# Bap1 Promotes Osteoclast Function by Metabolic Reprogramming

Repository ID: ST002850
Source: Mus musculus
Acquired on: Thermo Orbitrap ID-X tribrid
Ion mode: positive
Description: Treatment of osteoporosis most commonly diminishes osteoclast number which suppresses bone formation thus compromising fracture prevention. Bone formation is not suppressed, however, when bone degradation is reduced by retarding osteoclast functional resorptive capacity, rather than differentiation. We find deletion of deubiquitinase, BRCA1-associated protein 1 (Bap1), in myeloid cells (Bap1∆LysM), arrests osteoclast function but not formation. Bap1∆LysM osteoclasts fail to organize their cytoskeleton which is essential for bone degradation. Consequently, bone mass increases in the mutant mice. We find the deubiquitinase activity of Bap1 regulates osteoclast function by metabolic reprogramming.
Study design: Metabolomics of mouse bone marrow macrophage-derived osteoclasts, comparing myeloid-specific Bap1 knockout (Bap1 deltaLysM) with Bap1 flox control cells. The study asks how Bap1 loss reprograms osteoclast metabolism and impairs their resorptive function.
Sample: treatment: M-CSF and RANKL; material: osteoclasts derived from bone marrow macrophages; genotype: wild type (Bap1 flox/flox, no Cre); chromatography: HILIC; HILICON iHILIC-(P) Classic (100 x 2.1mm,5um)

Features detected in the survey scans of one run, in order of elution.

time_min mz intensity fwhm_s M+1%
5.48 220.124 7.2e4 9 -
5.48 251.044 5.1e4 10 -
5.48 126.016 4.8e4 12 -
5.48 578.305 4.4e4 10 -
5.48 112.076 4.3e4 9 -
5.48 69.564 4.1e4 9 -
5.48 648.063 4.0e4 12 -
5.48 478.290 2.7e4 12 57
5.48 378.206 1.7e4 10 -
5.48 139.095 1.3e4 22 -
5.50 697.101 1.6e5 9 46
5.50 170.058 1.2e5 14 -
5.50 143.048 1.0e5 12 -
5.50 768.122 1.0e5 9 59
5.50 689.587 1.0e5 9 25
5.50 813.603 8.6e4 7 55
5.50 822.116 8.1e4 9 58
5.50 475.288 7.3e4 10 -
5.50 214.091 7.2e4 56 -
5.50 893.136 5.7e4 10 -
5.50 643.108 5.1e4 12 -
5.50 69.565 4.3e4 9 -
5.50 84.081 3.5e4 9 -
5.50 699.579 3.2e4 7 -
5.50 814.104 2.9e4 10 160
5.50 176.111 2.8e4 14 -
5.50 822.617 2.7e4 7 63
5.50 313.164 2.2e4 7 -
5.50 515.294 2.2e4 12 -
5.50 110.007 2.0e4 10 -
5.50 529.310 1.5e4 24 -
5.50 130.086 1.4e4 33 -
5.53 688.588 1.1e5 10 54
5.53 759.608 6.3e4 7 50
5.53 346.181 5.7e4 10 -
5.53 387.089 5.4e4 12 -
5.53 505.058 4.3e4 10 -
5.53 402.235 4.3e4 10 -
5.53 598.331 4.0e4 12 -
5.53 251.046 2.8e4 10 -
5.53 234.650 2.5e4 19 -
5.53 357.224 2.3e4 9 -
5.53 172.116 2.0e4 19 -
5.53 419.225 1.9e4 10 -
5.53 567.294 1.3e4 9 -
5.56 620.124 1.4e5 9 -
5.56 127.019 1.2e5 12 -
5.56 745.139 1.0e5 7 -
5.56 126.027 9.5e4 10 -
5.56 252.036 7.5e4 14 -
5.56 566.792 4.7e4 7 -
5.56 390.108 3.6e4 14 -
5.56 657.357 3.1e4 10 -
5.56 131.118 2.6e4 35 -
5.56 489.304 2.3e4 10 -
5.56 134.071 1.9e4 66 -
5.56 572.319 1.3e4 9 -
5.56 228.098 1.2e4 9 -
5.59 245.080 1.4e5 9 -
5.59 148.004 1.2e5 19 -
5.59 347.229 1.1e5 14 25
5.59 95.060 7.9e4 12 -
5.59 325.703 3.0e4 12 -
5.59 544.291 2.4e4 9 -
5.59 371.204 2.2e4 12 -
5.59 467.134 1.8e4 7 -
5.59 133.063 1.8e4 17 -
5.59 304.151 1.6e4 9 -
5.62 349.067 1.5e5 5 -
5.62 359.204 1.4e5 10 20
5.62 616.330 1.1e5 10 27
5.62 428.262 8.9e4 10 -
5.62 173.477 7.7e4 19 -
5.62 306.689 3.9e4 10 -
5.62 188.103 3.6e4 10 -
5.62 442.277 2.1e4 15 -
5.62 152.071 2.0e4 19 -
5.62 444.282 1.5e4 7 -
5.62 351.201 1.5e4 10 -
5.62 75.055 1.2e4 14 -
5.65 473.085 1.6e5 9 -
5.65 348.059 1.5e5 10 -
5.65 848.129 1.2e5 7 -
5.65 602.351 6.1e4 12 -
5.65 348.052 5.8e4 5 -
5.65 129.066 5.2e4 9 -
5.65 384.150 5.1e4 9 -
5.65 627.322 4.1e4 7 -
5.65 251.070 2.7e4 12 -
5.65 374.067 2.6e4 9 -
5.65 418.241 1.8e4 9 -
5.65 97.027 1.6e4 7 -
5.65 105.070 1.1e4 14 -
5.65 397.256 1.1e4 14 -
5.68 186.124 1.3e5 9 -
5.68 709.368 1.1e5 9 159
5.68 402.271 1.0e5 10 18
5.68 260.197 1.0e5 12 -
5.68 343.198 9.9e4 10 -
5.68 374.240 7.2e4 10 -
5.68 378.224 6.2e4 9 -
5.68 331.209 6.0e4 10 -
5.68 288.203 5.6e4 17 -
5.68 495.067 5.5e4 9 -
5.68 457.756 5.5e4 7 66
5.68 945.161 5.0e4 7 -
5.68 142.086 4.9e4 9 -
5.68 87.018 4.8e4 9 -
5.68 87.017 4.7e4 9 -
5.68 120.068 4.0e4 14 -
5.68 536.630 3.3e4 7 71
5.68 285.168 3.1e4 9 -
5.68 331.197 2.6e4 7 -
5.68 414.235 2.5e4 7 -
5.68 150.055 2.1e4 15 -
5.68 517.121 2.1e4 7 -
5.68 272.160 1.8e4 7 -
5.68 127.087 1.6e4 10 -
5.68 300.203 1.5e4 7 -
5.68 88.076 1.2e4 12 -
5.68 119.035 1.1e4 7 -
5.70 426.048 1.8e5 12 -
5.70 348.083 1.4e5 9 -
5.70 274.187 1.2e5 10 -
5.70 402.246 4.6e4 16 -
5.70 918.921 4.5e4 9 100
5.70 804.442 4.0e4 7 72
5.70 389.104 3.3e4 9 -
5.70 303.203 3.3e4 9 -
5.70 541.148 3.1e4 9 -
5.70 386.026 2.1e4 9 -
5.70 123.067 1.5e4 7 -
5.70 109.076 1.5e4 7 -
5.70 97.028 1.4e4 7 -
5.70 112.087 1.4e4 38 -
5.70 125.090 1.2e4 12 -
5.70 145.097 1.2e4 9 -
5.70 178.123 9.7e3 10 -
5.73 416.262 1.1e5 14 18
5.73 122.081 9.1e4 9 -
5.73 655.352 7.5e4 7 -
5.73 176.093 7.4e4 10 -
5.73 389.214 6.7e4 12 -
5.73 295.059 6.5e4 7 -
5.73 288.167 5.4e4 7 -
5.73 385.129 3.3e4 9 -
5.73 403.230 3.0e4 7 -
5.73 137.082 2.7e4 10 -
5.73 637.136 2.4e4 10 -
5.73 717.116 2.3e4 7 -
5.73 544.320 2.2e4 12 -
5.73 190.107 2.2e4 10 -
5.73 159.113 2.0e4 14 -
5.73 241.148 1.9e4 7 -
5.73 111.067 1.7e4 9 -
5.73 120.056 1.3e4 31 -
5.73 123.092 1.0e4 9 -
5.76 290.087 1.8e5 9 13
5.76 246.181 1.0e5 9 -
5.76 450.233 9.7e4 9 -
5.76 371.240 9.1e4 10 25
5.76 116.143 8.7e4 28 -
5.76 257.161 8.5e4 7 -
5.76 308.097 7.1e4 7 -
5.76 86.060 6.1e4 7 -
5.76 513.314 3.9e4 7 -
5.76 191.103 3.6e4 10 -
5.76 348.090 3.4e4 12 -
5.76 648.383 3.3e4 7 -
5.76 361.208 2.7e4 14 -
5.76 272.172 1.6e4 7 -
5.76 112.051 1.6e4 12 -
5.79 317.218 1.4e5 9 18
5.79 260.160 9.4e4 7 -
5.79 278.081 8.7e4 9 -
5.79 230.096 7.9e4 7 -
5.79 605.388 5.6e4 7 -
5.79 890.890 5.4e4 7 101
5.79 432.257 3.6e4 7 -
5.79 290.182 3.6e4 7 -
5.79 499.299 3.2e4 9 -
5.79 93.045 2.6e4 26 -
5.79 588.347 2.5e4 7 -
5.79 415.212 2.5e4 15 -
5.85 185.165 4.6e4 28 -
5.88 809.793 4.4e4 9 -
5.88 459.293 4.1e4 16 -
5.91 712.049 1.3e5 10 88
5.91 87.055 7.0e4 25 -
5.91 87.079 5.4e4 9 -
5.91 132.091 5.3e4 16 -
5.91 132.059 4.3e4 16 -
5.91 72.055 2.7e4 14 -
5.94 259.107 1.4e5 9 -
5.94 184.073 1.3e5 9 -
5.94 635.101 1.2e5 10 -
5.94 651.318 1.2e5 7 -
5.94 361.087 1.1e5 10 -
5.94 115.050 8.3e4 12 -
5.94 154.059 7.6e4 10 -
5.94 343.165 6.3e4 17 -
5.94 92.016 4.8e4 12 -
5.94 131.624 4.5e4 12 -
5.94 132.532 3.9e4 14 -
5.96 283.110 1.0e5 9 -
5.99 132.085 1.4e5 17 -
5.99 173.479 1.3e5 21 -
5.99 132.089 9.5e4 14 -
5.99 560.340 8.8e4 10 -
5.99 264.145 8.6e4 12 -
5.99 112.023 5.7e4 5 -
6.02 487.299 6.9e4 10 -
6.05 90.091 1.8e5 7 -
6.05 282.120 8.9e4 12 -
6.05 83.060 8.5e4 37 -
6.05 336.087 6.4e4 11 -
6.05 374.240 5.9e4 7 -
6.05 244.153 4.4e4 9 -
6.05 776.417 4.2e4 11 -
6.08 249.108 1.1e5 7 -
6.08 411.246 7.8e4 9 -
6.08 721.758 4.0e4 11 -
6.08 570.337 3.7e4 9 -
6.08 432.257 3.0e4 5 -
6.11 116.034 1.6e5 9 -
6.11 88.112 1.3e5 18 -
6.11 130.053 6.7e4 7 -
6.14 285.672 9.2e4 13 42
6.14 73.790 7.9e4 7 -
6.14 206.127 7.4e4 5 -
6.14 148.073 6.7e4 5 -
6.14 73.791 6.5e4 9 -
6.14 336.159 3.2e4 9 -
6.14 408.222 3.0e4 13 -
6.14 242.077 2.8e4 7 -
6.14 169.058 1.8e4 13 -
6.14 331.209 1.7e4 9 -
6.17 150.112 1.6e5 13 -
6.17 627.358 1.2e5 9 33
6.17 314.182 1.2e5 9 28
6.17 136.062 7.3e4 242 -
6.17 686.099 6.9e4 13 -
6.17 130.053 5.9e4 9 -
6.17 454.277 4.8e4 11 -
6.17 227.642 4.5e4 11 -
6.17 219.097 4.1e4 11 -
6.17 473.120 3.4e4 7 -
6.17 246.145 2.9e4 11 -
6.17 276.168 2.8e4 9 -
6.17 293.146 2.7e4 9 -
6.17 616.367 2.6e4 9 -
6.17 300.203 2.6e4 9 -
6.17 572.330 2.4e4 7 -
6.17 331.125 1.4e4 7 -
6.20 306.130 1.1e5 9 -
6.20 357.225 1.0e5 13 -
6.20 162.112 6.5e4 18 -
6.20 189.123 5.9e4 11 -
6.20 268.104 5.3e4 11 -
6.20 360.150 2.8e4 11 -
6.20 531.277 2.2e4 9 -
6.20 585.310 2.1e4 11 -
6.20 609.830 1.9e4 13 -
6.20 419.207 1.9e4 7 -
6.20 136.087 1.1e4 20 -
6.23 427.139 3.7e4 9 -
6.23 365.106 2.8e4 9 -
6.23 260.172 2.6e4 13 -
6.23 150.055 1.4e4 89 -
6.23 444.246 1.0e4 9 -
6.26 717.381 1.5e5 11 121
6.26 367.150 1.2e5 11 17
6.26 168.044 1.1e5 9 -
6.26 156.042 7.8e4 13 -
6.26 414.246 5.6e4 11 -
6.26 569.314 5.5e4 13 67
6.26 125.071 4.7e4 267 -
6.26 72.044 4.3e4 11 -
6.26 235.092 2.8e4 11 -
6.26 315.203 2.2e4 11 -
6.26 347.193 1.2e4 7 -
6.29 286.158 6.0e4 9 44
6.29 386.240 5.9e4 13 -
6.29 117.066 5.0e4 11 -
6.29 206.055 4.8e4 18 -
6.29 373.219 4.5e4 11 -
6.29 232.140 4.1e4 9 -
6.29 416.250 3.8e4 9 -
6.29 637.365 3.5e4 11 61
6.29 184.067 3.4e4 14 -
6.29 714.389 3.1e4 11 -
6.29 69.034 2.9e4 7 -
6.29 173.021 2.7e4 9 -
6.29 365.112 2.4e4 7 -
6.29 308.064 2.4e4 7 -
6.29 357.698 2.1e4 9 -
6.29 339.108 1.9e4 11 -
6.29 133.063 1.8e4 40 -
6.29 151.087 1.6e4 51 -
6.29 643.316 1.4e4 7 -
6.32 405.209 1.6e5 9 18
6.32 367.139 1.3e5 11 9
6.32 414.091 1.2e5 9 -
6.32 552.775 9.2e4 11 86
6.32 213.098 7.3e4 29 -
6.32 360.224 6.2e4 11 -
6.32 112.051 5.7e4 11 -
6.32 728.363 5.1e4 9 73
6.32 345.213 4.2e4 11 -
6.32 404.250 3.8e4 11 -
6.32 274.103 2.5e4 9 -
6.32 458.081 2.3e4 7 -
6.32 458.723 2.2e4 7 -
6.32 233.124 1.8e4 11 -
6.32 616.355 1.8e4 9 -
6.32 729.366 1.6e4 13 -
6.32 127.087 1.5e4 18 -
6.32 118.064 1.4e4 29 -
6.32 516.289 1.4e4 13 -
6.32 87.045 1.2e4 9 -
6.35 262.051 1.8e5 18 -
6.35 400.075 1.2e5 9 -
6.35 430.086 9.3e4 7 -
6.35 76.039 9.0e4 11 -
6.35 184.070 7.9e4 7 -
6.35 508.109 7.6e4 9 -
6.35 118.123 7.1e4 14 -
6.35 347.025 6.7e4 11 -
6.35 184.078 6.7e4 13 -
6.35 345.106 6.4e4 9 -
6.35 176.093 5.6e4 45 -
6.35 86.096 4.1e4 20 -
6.35 125.000 3.4e4 16 -
6.35 185.070 2.6e4 13 -
6.35 395.161 2.6e4 14 -
6.35 342.070 2.0e4 7 -
6.35 738.127 1.9e4 7 -
6.35 671.061 1.9e4 7 -
6.35 141.114 1.4e4 16 -
6.35 145.097 1.0e4 24 -
6.35 241.155 8.1e3 20 -
6.38 97.028 1.6e5 11 -
6.38 146.980 1.4e5 38 -
6.38 649.079 7.4e4 7 13
6.38 213.016 4.1e4 11 -
6.38 231.098 3.8e4 16 -
6.38 266.123 3.0e4 9 -
6.38 601.312 2.5e4 11 -
6.38 666.105 2.4e4 7 -
6.38 101.060 2.1e4 13 -
6.38 530.091 1.6e4 9 -
6.38 202.109 1.3e4 22 -
6.38 113.107 1.2e4 24 -
6.38 112.076 8.5e3 11 -
6.38 98.060 7.9e3 13 -
6.41 118.086 1.0e5 11 -
6.41 268.104 8.0e4 9 -
6.41 271.104 7.9e4 9 -
6.41 323.145 5.0e4 11 -
6.41 99.055 4.6e4 147 -
6.41 471.785 2.8e4 11 -
6.41 479.787 2.2e4 9 -
6.41 152.049 1.6e4 7 -
6.44 205.082 1.8e5 11 5
6.44 304.161 1.1e5 11 -
6.44 459.267 5.7e4 13 -
6.44 255.064 3.8e4 9 -
6.44 122.081 2.1e4 29 -
6.44 390.234 1.8e4 11 -
6.44 118.065 1.7e4 7 -
6.47 388.230 7.1e4 11 -
6.47 540.099 4.7e4 7 -
6.47 502.298 2.9e4 9 -
6.47 258.145 1.7e4 9 -
6.47 130.061 1.7e4 9 -
6.47 284.664 1.3e4 14 -
6.47 137.071 8.6e3 88 -
6.50 98.984 1.1e5 11 -
6.50 399.129 7.9e4 7 -
6.50 194.085 6.0e4 27 -
6.50 204.111 5.1e4 9 -
6.50 372.224 5.0e4 7 -
6.50 241.049 4.2e4 9 -
6.50 214.091 4.0e4 29 -
6.50 175.119 3.8e4 9 -
6.50 207.124 3.7e4 115 -
6.50 430.241 3.4e4 11 -
6.50 203.108 3.2e4 9 -
6.50 274.274 3.2e4 31 -
6.50 443.261 3.1e4 7 -
6.50 424.219 3.1e4 7 -
6.50 234.077 2.9e4 9 -
6.50 400.230 2.6e4 11 -
6.50 404.225 2.5e4 7 -
6.50 194.102 2.4e4 14 -
6.50 132.056 2.4e4 134 -
6.50 195.003 2.1e4 16 -
6.50 347.204 2.0e4 14 -
6.50 284.053 1.9e4 9 -
6.50 302.063 1.8e4 11 -
